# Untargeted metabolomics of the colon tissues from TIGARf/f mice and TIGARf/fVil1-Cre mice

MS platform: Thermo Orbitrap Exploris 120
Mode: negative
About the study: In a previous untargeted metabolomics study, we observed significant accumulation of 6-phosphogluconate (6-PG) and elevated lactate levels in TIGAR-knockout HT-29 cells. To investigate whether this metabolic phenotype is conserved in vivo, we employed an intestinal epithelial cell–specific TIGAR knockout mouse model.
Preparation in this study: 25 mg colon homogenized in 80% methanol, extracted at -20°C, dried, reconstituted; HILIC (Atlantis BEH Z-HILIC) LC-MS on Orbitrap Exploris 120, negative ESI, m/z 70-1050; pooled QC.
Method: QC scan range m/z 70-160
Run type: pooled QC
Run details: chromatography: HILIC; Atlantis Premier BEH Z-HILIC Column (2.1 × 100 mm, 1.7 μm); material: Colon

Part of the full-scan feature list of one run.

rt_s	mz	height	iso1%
466	80.0016	9.0e4	-
466	104.0130	5.0e4	-
466	119.9470	4.2e4	-
466	85.9996	2.8e4	-
466	129.0557	1.9e4	-
466	88.9880	1.9e4	-
467	98.0247	6.0e4	-
467	141.0241	1.0e4	-
467	111.0312	8.0e3	-
468	92.0128	3.4e4	-
468	145.0268	7.0e4	-
468	118.0159	6.8e4	-
468	143.1077	6.5e4	-
468	97.0409	7.0e3	-
468	112.0561	6.3e3	-
469	134.8946	9.8e4	-
469	112.0153	4.2e4	-
469	112.9225	2.7e4	-
469	115.0037	2.1e4	-
469	75.0087	4.7e4	-
469	114.0563	2.5e4	-
469	72.9931	2.4e4	-
470	96.0203	1.2e5	-
470	80.0016	9.3e4	-
470	119.0172	9.0e4	-
470	98.9491	8.9e4	-
470	109.0158	5.2e4	-
470	112.9858	5.0e4	-
470	112.9993	2.8e4	-
470	127.0149	1.8e4	-
470	116.0254	1.5e4	-
470	110.0248	1.0e4	-
470	130.9312	9.7e3	-
470	123.0311	6.9e3	-
470	85.0294	2.7e4	-
471	92.0128	3.0e4	-
471	146.9870	1.9e4	-
471	106.0410	7.9e3	-
471	82.0172	7.2e3	-
472	135.0424	1.0e5	-
472	130.0873	4.3e4	-
472	75.0088	4.2e4	-
472	112.0465	5.1e3	-
472	96.0203	1.2e5	-
472	143.1077	6.3e4	-
472	111.0088	1.5e4	-
473	78.9189	1.6e4	-
473	122.0346	1.7e4	-
473	80.9168	1.7e4	-
474	109.0156	6.1e4	-
474	119.9470	4.2e4	-
474	108.0315	3.1e4	-
474	76.9700	3.0e4	-
474	116.0353	1.3e4	-
474	112.0406	9.2e3	-
474	111.0312	9.1e3	-
474	94.0298	7.0e3	-
474	85.0294	2.7e4	-
474	112.9992	2.7e4	-
475	94.9806	8.2e4	-
475	118.0299	5.0e3	-
475	80.0016	9.2e4	-
475	79.0176	2.9e4	-
476	93.0094	7.1e4	-
476	146.9589	1.9e4	-
476	98.0247	6.2e4	-
476	130.0873	3.8e4	-
476	146.9593	2.1e4	-
476	112.0466	5.8e3	-
477	75.0087	4.5e4	-
477	119.9470	4.3e4	-
477	85.9996	3.2e4	-
477	126.0309	6.6e4	-
478	145.0268	7.1e4	-
478	111.0311	9.3e3	-
478	116.0717	3.4e4	-
478	90.0097	2.7e4	-
478	110.0249	1.3e4	-
479	134.8946	1.1e5	-
479	100.9462	3.4e4	-
479	71.0138	1.9e4	-
479	94.0298	8.6e3	-
480	112.9856	5.3e4	-
480	94.9806	8.0e4	-
480	74.0247	6.0e4	-
480	117.9287	4.7e4	-
480	87.0451	2.1e4	-
480	123.0310	6.0e3	-
481	98.0248	6.6e4	-
481	143.1077	6.0e4	-
481	130.0873	4.2e4	-
482	96.0091	5.3e4	-
482	112.0153	4.2e4	-
482	112.9225	2.7e4	-
482	84.0284	1.9e4	-
482	92.0128	3.3e4	-
482	76.9700	3.1e4	-
483	80.0016	9.2e4	-
483	104.0128	5.2e4	-
483	93.0094	6.3e4	-
483	98.0248	6.1e4	-
483	92.0257	3.5e4	-
483	112.9993	2.8e4	-
483	109.9996	1.1e4	-
483	114.9206	1.1e4	-
483	141.0098	9.0e3	-
483	146.9759	6.6e3	-
483	118.0299	5.2e3	-
484	96.0203	1.2e5	-
484	74.0247	6.0e4	-
484	116.0717	2.9e4	-
484	143.1077	6.3e4	-
484	130.0873	4.2e4	-
484	80.9168	1.7e4	-
485	146.9589	2.0e4	-
485	97.0409	6.9e3	-
485	118.0299	4.8e3	-
485	84.9908	8.6e4	-
485	113.0550	3.5e4	-
485	148.9701	3.0e4	-
485	92.0128	2.9e4	-
485	112.0476	5.4e3	-
486	100.9461	3.4e4	-
486	71.0138	2.0e4	-
486	112.9856	5.8e4	-
486	146.9586	1.9e4	-
486	110.0360	1.7e4	-
486	141.0111	7.5e3	-
486	106.0410	7.0e3	-
487	98.0247	6.5e4	-
487	104.0129	5.4e4	-
487	114.0560	3.0e4	-
487	112.0465	5.6e3	-
487	112.0537	1.5e4	-
487	94.0299	8.0e3	-
488	96.0203	1.2e5	-
488	80.0016	9.1e4	-
488	108.0315	3.1e4	-
488	95.0250	2.1e4	8
488	124.0516	6.8e3	-
488	134.8946	1.0e5	-
488	76.9700	3.2e4	-
488	90.0097	2.7e4	-
489	112.9993	2.7e4	5
489	120.0210	2.1e4	9
489	103.0176	1.4e4	-
489	112.0406	9.7e3	-
489	93.0094	6.7e4	-
490	119.9470	5.2e4	-
490	130.0873	4.1e4	-
490	129.0557	2.0e4	-
491	98.0249	6.4e4	-
491	116.0717	3.0e4	-
491	112.0536	1.5e4	-
491	123.0311	6.3e3	-
491	96.0203	1.2e5	-
491	96.0091	5.7e4	-
491	148.9701	2.8e4	-
491	79.0176	2.6e4	-
492	135.0424	1.0e5	-
492	118.0159	6.7e4	-
492	92.0254	3.9e4	-
492	92.0128	3.2e4	-
492	76.9700	3.2e4	-
492	145.0268	7.0e4	-
492	111.0202	6.9e4	-
492	112.0153	4.3e4	-
492	100.9461	3.5e4	-
493	75.0087	5.0e4	-
493	85.0294	2.8e4	-
493	113.0356	1.8e4	-
493	73.0296	1.2e5	-
493	80.0016	9.6e4	-
493	126.0309	5.8e4	-
493	130.0873	4.0e4	-
493	135.0201	2.7e4	-
493	90.0097	2.6e4	-
493	116.0254	1.7e4	-
494	96.0203	1.2e5	-
494	118.0159	6.9e4	5
494	145.0268	6.8e4	-
494	109.0156	5.6e4	-
494	112.9225	2.7e4	-
494	87.0451	2.2e4	-
494	117.0557	5.6e3	-
495	143.9914	3.5e4	7
495	146.9589	1.7e4	-
495	98.9491	9.8e4	-
495	112.0153	4.2e4	-
495	146.9588	1.8e4	-
495	111.0312	8.8e3	-
496	134.8946	9.4e4	-
496	98.0247	6.6e4	-
497	118.0159	7.3e4	-
497	112.0406	9.0e3	-
497	116.9306	5.4e3	-
498	80.0016	9.5e4	-
498	92.0128	3.5e4	-
498	88.0404	1.2e5	-
498	94.9806	8.7e4	-
498	109.0156	5.8e4	-
498	112.9856	5.7e4	-
498	130.0873	4.3e4	-
498	90.0097	2.8e4	-
498	87.0451	2.1e4	-
498	121.9440	1.8e4	-
498	94.0298	9.1e3	-
499	146.9870	2.0e4	-
499	80.0016	8.5e4	-
499	79.0176	2.7e4	-
499	134.9875	1.1e4	-
500	116.0717	2.8e4	-
500	73.0295	1.3e5	-
500	96.0091	5.9e4	-
500	122.0346	1.7e4	-
501	88.0404	1.2e5	-
501	94.9806	8.3e4	-
501	84.9907	1.0e5	-
501	119.0173	8.7e4	-
501	126.0309	5.9e4	-
501	74.0247	5.6e4	-
501	85.0294	2.9e4	-
502	134.8946	9.8e4	-
502	146.9586	1.9e4	-
502	86.0247	7.3e3	-
502	104.0129	5.4e4	-
502	112.9225	2.6e4	-
503	98.0247	6.8e4	-
503	99.0200	1.3e4	-
503	85.0071	7.1e3	-
503	80.0016	9.4e4	-
503	94.9806	8.1e4	-
503	145.0268	7.4e4	-
503	75.0087	4.4e4	-
503	119.0364	1.9e4	-
503	115.0037	8.9e3	-
503	111.0312	8.3e3	-
503	146.9759	6.4e3	-
504	111.0200	6.6e4	-
504	92.0128	3.2e4	-
504	112.0405	8.4e3	-
504	123.0311	7.6e3	-
505	134.8946	1.0e5	-
505	126.0309	5.5e4	-
505	118.0299	5.7e3	-
505	85.0294	2.9e4	-
505	79.0176	2.6e4	-
505	122.0346	1.6e4	-
505	120.0166	6.0e3	-
506	80.0016	9.5e4	-
506	88.0404	1.2e5	-
506	75.0087	4.3e4	-
507	112.9993	3.0e4	-
507	111.0311	8.8e3	-
508	134.8946	9.9e4	-
508	111.0200	6.5e4	-
508	112.9856	6.1e4	-
508	119.9470	5.6e4	-
508	92.0128	3.7e4	-
508	113.0550	3.5e4	-
508	112.0537	1.5e4	-
508	94.0298	9.1e3	-
508	121.0408	5.0e3	-
508	135.0424	1.1e5	-
508	80.0016	1.0e5	-
508	94.9806	8.3e4	-
508	103.0175	1.6e4	-
509	118.0159	7.5e4	-
509	104.0131	5.1e4	-
509	118.9269	1.1e4	-
509	111.0311	9.0e3	-
509	129.0193	5.7e3	-
509	96.0091	6.3e4	-
509	117.9287	4.4e4	-
509	112.0153	4.4e4	-
510	90.0097	2.9e4	-
510	116.0717	2.6e4	-
510	123.0311	7.2e3	-
510	119.0173	9.8e4	-
510	116.0254	1.6e4	-
510	120.0258	6.1e3	-
511	110.0360	1.8e4	-
511	98.0247	7.0e4	-
511	123.9021	4.3e4	-
512	134.8946	9.4e4	-
512	94.9806	8.4e4	-
512	126.0309	5.8e4	-
512	92.0128	3.5e4	15
512	111.0312	9.1e3	-
512	122.0247	8.6e3	-
512	145.0268	7.7e4	-
512	118.0159	7.5e4	-
512	123.0311	7.1e3	-
512	74.0328	6.2e3	-
513	135.0424	1.1e5	-
513	87.0451	2.3e4	-
513	119.0363	2.0e4	-
513	112.0153	4.7e4	-
513	148.9701	2.9e4	-
514	111.0200	6.5e4	-
514	119.9470	5.5e4	-
514	75.0087	4.3e4	-
514	146.9871	1.9e4	-
514	114.9205	9.1e3	-
514	78.9590	6.2e3	-
514	143.1077	7.8e4	-
514	109.0158	6.1e4	-
514	116.0717	2.7e4	-
514	129.0557	2.1e4	-
515	134.8946	9.8e4	-
515	103.9567	1.7e4	-
515	103.0175	1.5e4	-
515	111.0202	5.7e4	-
515	126.0309	5.2e4	-
516	145.0268	7.7e4	-
516	119.9470	5.9e4	-
516	112.9993	3.0e4	-
516	121.9440	2.2e4	-
516	138.0196	1.7e4	-
516	112.0406	8.8e3	-
516	94.0298	7.4e3	-
517	85.0294	3.2e4	-
517	116.0717	2.5e4	-
517	129.0193	5.3e3	-
517	118.0159	7.9e4	-
517	76.9700	3.6e4	-
517	123.0311	7.8e3	-
518	143.1077	8.3e4	-
518	104.0128	6.2e4	-
518	74.0247	5.0e4	-
518	79.0176	3.0e4	-
519	96.0203	1.3e5	-
519	84.9907	1.0e5	2
519	94.9806	9.3e4	-
519	112.9225	2.7e4	-
519	119.0170	1.0e5	-
519	85.0294	3.0e4	-
519	125.0105	5.5e3	-
520	76.9700	3.6e4	-
521	109.0158	6.3e4	-
521	118.0299	5.1e3	-
521	94.9806	9.2e4	-
521	112.0153	4.7e4	-
521	141.0097	7.5e3	-
522	111.0202	5.5e4	-
522	112.9992	3.0e4	-
522	94.0298	7.2e3	-
522	84.9907	1.1e5	-
522	123.9020	3.7e4	-
522	90.0097	3.3e4	5
522	106.0285	2.5e4	-
522	116.0254	1.5e4	-
522	106.0411	7.1e3	-
522	124.0516	6.0e3	-
523	135.0424	1.2e5	-
523	104.0130	5.6e4	-
523	74.0247	5.1e4	-
524	123.0310	7.0e3	-
524	75.0087	3.7e4	4
524	80.9168	1.4e4	-
525	94.9806	9.6e4	-
525	96.0091	6.6e4	-
525	84.9907	1.0e5	-
525	94.0240	1.7e4	-
525	103.0175	1.5e4	-
525	120.0167	7.0e3	-
526	80.0016	1.0e5	-
526	112.0405	8.4e3	-
526	123.0311	6.6e3	-
526	141.0100	7.8e3	-
526	112.0464	5.9e3	-
526	146.0305	5.4e3	-
527	119.9472	5.6e4	-
527	113.0550	3.3e4	-
527	138.9876	7.2e3	-
527	134.8946	9.1e4	-
527	98.0248	7.6e4	-
527	126.0309	5.1e4	-
527	92.0128	3.4e4	-
527	112.9993	3.3e4	-
527	112.0536	1.4e4	-
527	83.0266	6.9e3	-
528	109.0156	6.8e4	-
528	96.0091	6.6e4	-
528	87.0451	2.4e4	-
528	122.0346	1.9e4	-
528	130.9312	1.5e4	-
528	118.9269	1.1e4	-
529	156.9209	5.0e3	-
529	88.0404	1.1e5	-
529	116.0717	2.7e4	-
529	112.0406	8.1e3	-
530	92.0128	3.7e4	-
530	90.0097	3.0e4	-
530	146.9871	2.0e4	-
530	140.0465	1.3e4	-
530	127.9311	5.0e3	-
530	106.0285	2.5e4	-
531	127.0765	5.4e3	-
531	135.0424	1.2e5	-
